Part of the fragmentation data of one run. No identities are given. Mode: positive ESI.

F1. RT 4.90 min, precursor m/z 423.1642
423.1602 (100%); 405.1513 (12%); 359.1481 (10%); 362.2312 (10%); 377.1597 (9%); 405.2031 (8%); 299.1274 (7%); 345.1333 (7%); 391.1344 (7%); 363.1433 (7%)

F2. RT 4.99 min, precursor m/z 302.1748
302.1758 (100%); 135.0800 (95%); 267.1373 (22%); 74.0596 (9%); 255.1369 (3%); 168.1014 (3%); 241.1212 (3%); 284.1318 (1%); 133.0643 (1%)

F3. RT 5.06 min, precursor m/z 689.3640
689.3624 (100%); 190.1220 (25%); 615.3612 (21%); 248.1274 (20%); 220.1325 (10%); 616.3646 (5%); 249.1310 (3%); 307.1649 (2%); 191.1277 (2%); 184.0729 (1%)

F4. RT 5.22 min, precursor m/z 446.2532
446.2510 (100%); 428.2476 (3%); 428.1629 (2%); 156.1018 (2%); 400.1750 (2%); 414.1543 (1%); 410.1602 (1%); 384.1467 (1%); 386.2016 (1%); 368.1514 (1%)

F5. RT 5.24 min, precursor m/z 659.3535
659.3510 (100%); 176.1063 (25%); 585.3508 (21%); 586.3540 (10%); 234.1115 (4%); 206.1166 (4%); 177.1102 (3%); 587.3574 (2%); 65.0391 (1%); 207.1197 (1%)

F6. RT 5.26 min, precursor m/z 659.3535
659.3521 (100%); 176.1065 (22%); 585.3514 (21%); 586.3552 (8%); 234.1118 (4%); 206.1170 (3%); 177.1108 (2%); 184.0726 (1%); 65.0383 (1%); 235.1141 (1%)

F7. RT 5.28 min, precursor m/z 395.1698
395.1660 (100%); 377.1557 (16%); 363.1425 (10%); 196.0968 (10%); 252.1589 (10%); 253.1623 (9%); 331.1521 (9%); 317.1372 (9%); 271.1328 (9%); 349.1658 (8%)

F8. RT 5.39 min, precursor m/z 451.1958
451.2009 (100%); 433.1875 (16%); 407.1644 (9%); 387.1812 (9%); 433.1325 (9%); 419.1227 (8%); 389.1581 (7%); 419.1675 (7%); 373.1273 (6%); 415.1717 (6%)

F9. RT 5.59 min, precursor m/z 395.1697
395.1652 (100%); 377.1534 (12%); 363.0652 (11%); 363.1396 (11%); 143.1175 (10%); 349.1664 (10%); 359.1479 (9%); 331.1538 (9%); 317.1379 (8%); 289.1423 (7%)

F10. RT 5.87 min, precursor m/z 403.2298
403.2260 (100%); 331.2082 (28%); 385.1615 (2%); 359.3043 (2%); 357.1679 (2%); 359.1809 (1%); 385.2027 (1%); 343.1522 (1%); 332.2119 (1%); 339.1568 (1%)

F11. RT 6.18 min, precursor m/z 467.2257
467.2197 (100%); 435.1584 (15%); 449.1753 (13%); 325.1260 (11%); 435.2845 (10%); 51.9136 (9%); 143.1176 (9%); 51.9096 (7%); 163.0750 (7%); 293.1351 (7%)

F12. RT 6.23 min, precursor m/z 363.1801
363.1761 (100%); 345.1679 (20%); 317.1729 (15%); 299.1623 (12%); 303.1577 (10%); 327.1567 (8%); 285.1469 (8%); 271.1691 (6%); 257.1535 (6%); 345.1308 (6%)

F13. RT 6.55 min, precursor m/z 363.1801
363.1765 (100%); 345.1678 (14%); 299.1632 (9%); 317.1730 (8%); 327.1569 (7%); 285.1470 (7%); 331.1532 (7%); 303.1582 (7%); 257.1537 (5%); 271.1678 (5%)

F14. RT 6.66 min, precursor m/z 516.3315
516.3245 (100%); 498.3195 (46%); 266.1744 (25%); 416.2775 (3%); 480.3088 (2%); 304.2262 (1%); 472.3375 (1%); 264.1590 (1%); 163.1120 (1%); 438.2965 (1%)

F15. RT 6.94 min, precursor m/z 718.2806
140.1064 (100%); 718.2731 (24%); 184.0729 (15%); 658.2505 (6%); 554.3315 (6%); 336.2518 (6%); 711.3353 (3%); 419.7626 (3%); 175.0754 (3%); 488.8664 (3%)

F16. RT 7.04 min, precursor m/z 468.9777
468.9763 (100%); 174.0670 (12%); 169.0127 (5%); 175.0747 (5%); 186.0153 (2%); 326.9501 (1%); 342.0722 (1%); 300.9710 (1%); 193.1581 (1%); 156.1015 (1%)

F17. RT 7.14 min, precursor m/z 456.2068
424.1790 (100%); 456.2028 (30%); 388.2024 (12%); 424.2204 (1%); 119.0853 (1%)

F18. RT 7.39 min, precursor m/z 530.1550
214.1586 (100%); 341.0025 (72%); 530.1536 (44%); 402.2641 (2%); 58.9053 (2%); 140.1432 (2%); 340.9748 (2%); 483.3858 (1%); 137.1196 (1%); 381.0328 (1%)

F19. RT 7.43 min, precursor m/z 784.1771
528.3514 (100%); 510.3411 (45%); 236.1483 (12%); 656.2639 (8%); 184.0727 (7%); 492.3293 (6%); 390.2445 (3%); 512.3570 (2%); 104.1065 (2%); 144.1012 (2%)

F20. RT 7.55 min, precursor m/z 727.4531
727.4530 (100%); 184.0741 (11%); 565.3743 (11%); 709.4338 (8%); 72.9748 (7%); 142.0486 (6%); 224.8709 (6%); 141.0976 (6%); 145.1008 (6%); 657.7943 (5%)

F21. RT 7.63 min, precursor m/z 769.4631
769.4606 (100%); 709.4394 (43%); 710.4427 (14%); 691.4275 (11%); 692.4335 (5%); 751.4518 (4%); 673.4149 (3%); 184.0737 (3%); 752.4421 (2%); 137.0955 (1%)

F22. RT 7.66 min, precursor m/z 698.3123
534.3770 (100%); 552.3878 (86%); 570.3984 (56%); 516.3666 (45%); 156.1014 (42%); 310.2003 (34%); 282.2060 (30%); 478.3504 (25%); 460.3412 (17%); 184.0734 (15%)

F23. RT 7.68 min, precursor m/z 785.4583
785.4571 (100%); 726.4376 (23%); 725.4369 (20%); 708.4224 (8%); 707.4186 (7%); 768.4471 (6%); 767.4441 (5%); 183.9260 (2%); 690.4132 (2%); 345.1607 (2%)

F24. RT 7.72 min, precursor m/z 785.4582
725.4348 (100%); 785.4616 (95%); 707.4230 (41%); 767.4532 (20%); 529.3472 (13%); 689.4016 (12%); 594.8409 (7%); 177.0896 (6%); 184.0721 (6%); 628.6301 (6%)

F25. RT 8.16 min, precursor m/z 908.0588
524.3195 (100%); 506.3086 (28%); 236.1485 (25%); 184.0723 (12%); 652.2299 (7%); 526.3383 (5%); 144.1015 (4%); 290.1592 (4%); 362.2157 (3%); 360.2054 (2%)

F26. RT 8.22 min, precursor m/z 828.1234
536.3197 (100%); 538.3353 (31%); 466.2776 (12%); 132.1015 (8%); 346.1852 (8%); 184.0733 (7%); 104.1064 (5%); 664.2267 (5%); 386.2145 (5%); 572.2917 (4%)

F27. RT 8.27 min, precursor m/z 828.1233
536.3200 (100%); 538.3369 (31%); 466.2785 (10%); 346.1832 (8%); 664.2269 (6%); 386.2121 (6%); 572.2913 (4%); 151.1568 (4%); 239.1511 (3%); 75.0413 (3%)

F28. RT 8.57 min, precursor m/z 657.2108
529.2969 (100%); 381.1505 (14%); 385.1456 (9%); 295.1142 (9%); 281.0989 (8%); 471.1823 (7%); 467.1912 (6%); 299.1094 (6%); 553.2191 (5%); 367.1331 (5%)

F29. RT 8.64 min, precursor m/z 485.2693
285.2420 (100%); 139.0152 (24%); 286.2454 (24%); 213.0519 (10%); 405.2391 (4%); 201.0343 (4%); 177.0308 (3%); 302.2239 (2%); 211.2054 (2%); 195.0414 (2%)

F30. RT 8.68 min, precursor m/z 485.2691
285.2415 (100%); 139.0150 (19%); 213.0515 (7%); 405.2382 (4%); 177.0306 (3%); 201.0345 (3%); 211.2051 (2%); 195.0416 (2%); 185.1531 (2%); 95.0850 (2%)

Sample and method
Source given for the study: environmental samples
Acquired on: LTQ Orbitrap Elite
Material: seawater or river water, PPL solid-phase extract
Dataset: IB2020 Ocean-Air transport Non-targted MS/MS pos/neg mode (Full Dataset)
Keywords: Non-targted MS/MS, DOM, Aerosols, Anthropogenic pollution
